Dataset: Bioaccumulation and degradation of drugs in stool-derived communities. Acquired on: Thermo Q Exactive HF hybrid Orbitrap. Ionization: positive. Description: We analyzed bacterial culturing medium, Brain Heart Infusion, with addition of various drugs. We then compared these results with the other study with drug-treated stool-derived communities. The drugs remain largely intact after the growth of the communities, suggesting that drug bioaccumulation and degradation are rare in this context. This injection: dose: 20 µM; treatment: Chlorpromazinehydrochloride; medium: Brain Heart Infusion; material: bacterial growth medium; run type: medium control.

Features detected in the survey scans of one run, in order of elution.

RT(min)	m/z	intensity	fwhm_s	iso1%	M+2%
1.08	165.102	5.8e5	26	-	-
1.08	268.073	5.7e5	5	-	-
1.08	240.134	5.3e5	10	-	-
1.08	217.134	4.4e5	6	-	-
1.08	359.036	4.4e5	4	-	-
1.08	198.076	4.3e5	6	-	-
1.08	281.022	3.8e5	4	-	-
1.08	355.186	3.6e5	13	-	-
1.09	232.083	7.6e5	8	-	-
1.09	460.181	7.4e5	5	-	-
1.09	218.154	4.4e5	45	-	-
1.09	472.186	3.7e5	5	-	-
1.09	299.176	3.4e5	5	-	-
1.10	541.105	6.6e5	4	-	-
1.10	356.036	5.6e5	5	-	-
1.11	261.090	3.3e6	5	10	-
1.11	438.198	2.6e6	4	24	-
1.11	214.108	6.4e5	8	-	-
1.12	105.066	8.9e5	6	-	-
1.12	492.118	8.7e5	4	-	-
1.12	526.105	7.0e5	4	-	-
1.12	212.093	6.9e5	6	-	-
1.12	509.133	4.8e5	3	-	-
1.13	198.124	3.7e6	8	9	-
1.13	250.059	4.2e5	6	-	-
1.13	173.107	3.8e5	13	-	-
1.13	154.086	1.8e6	16	-	-
1.13	279.083	4.1e5	9	-	-
1.13	648.327	4.0e5	10	-	-
1.14	158.081	4.8e6	4	7	-
1.14	247.111	3.3e6	10	23	-
1.14	166.098	3.3e6	19	10	-
1.14	126.055	2.0e6	24	-	-
1.14	248.101	1.8e6	8	-	-
1.14	152.071	1.6e6	7	-	-
1.14	233.113	1.1e6	16	-	-
1.14	253.118	1.1e6	13	-	-
1.14	193.058	1.1e6	4	-	-
1.14	324.064	1.1e6	5	-	-
1.14	181.079	9.1e5	8	-	-
1.14	116.107	8.6e5	6	-	-
1.14	213.100	8.1e5	7	-	-
1.14	258.134	7.0e5	17	-	-
1.14	251.176	6.8e5	14	-	-
1.14	75.283	5.4e5	6	-	-
1.14	190.098	4.4e5	9	-	-
1.14	281.107	4.1e5	9	-	-
1.14	98.060	4.0e5	6	-	-
1.14	245.111	4.0e5	8	-	-
1.14	371.229	3.8e5	22	-	-
1.14	75.285	3.7e5	5	-	-
1.14	445.180	3.7e5	5	-	-
1.14	276.051	3.4e5	6	-	-
1.15	234.085	3.7e6	6	14	-
1.15	153.066	2.5e6	4	-	-
1.15	129.066	1.0e6	7	-	-
1.15	79.009	7.9e5	6	-	-
1.15	84.045	6.8e5	9	-	-
1.15	198.087	5.6e5	7	-	-
1.15	494.134	5.1e5	6	-	-
1.15	404.154	5.0e5	4	-	-
1.15	136.043	4.7e5	7	-	-
1.15	209.129	3.6e5	10	-	-
1.15	243.080	3.5e5	9	-	-
1.15	176.092	1.2e6	5	-	-
1.15	264.075	3.2e5	8	-	-
1.16	72.045	3.9e5	7	-	-
1.16	207.149	3.3e5	15	-	-
1.17	423.199	8.4e5	5	-	-
1.17	215.118	2.1e6	8	16	-
1.17	260.106	1.4e6	9	-	-
1.17	312.028	1.0e6	6	-	-
1.17	213.087	9.0e5	5	-	-
1.17	283.051	8.2e5	8	-	-
1.17	195.123	4.4e5	48	-	-
1.17	289.155	4.2e5	15	-	-
1.17	227.085	3.9e5	10	-	-
1.17	456.192	3.5e5	5	-	-
1.18	267.077	3.3e6	8	12	7
1.18	100.040	1.6e6	6	-	-
1.18	307.049	9.3e5	6	-	-
1.18	477.118	7.4e5	4	-	-
1.18	61.273	6.2e5	8	-	-
1.18	61.274	4.1e5	8	-	-
1.18	117.066	4.1e5	6	-	-
1.18	509.212	3.6e5	5	-	-
1.19	282.120	4.8e6	9	-	-
1.19	156.113	1.2e6	8	-	-
1.19	290.153	9.9e5	7	17	-
1.19	314.090	8.0e5	10	23	-
1.19	487.230	5.0e5	6	33	-
1.19	95.061	3.6e5	11	-	-
1.19	111.092	3.3e6	4	8	-
1.19	541.149	3.7e5	4	-	-
1.20	79.035	6.3e5	7	-	-
1.21	247.100	3.8e5	7	-	-
1.21	293.113	2.7e6	7	-	-
1.21	250.116	7.9e5	10	-	-
1.21	214.134	7.4e5	10	-	-
1.21	79.009	6.0e5	5	-	-
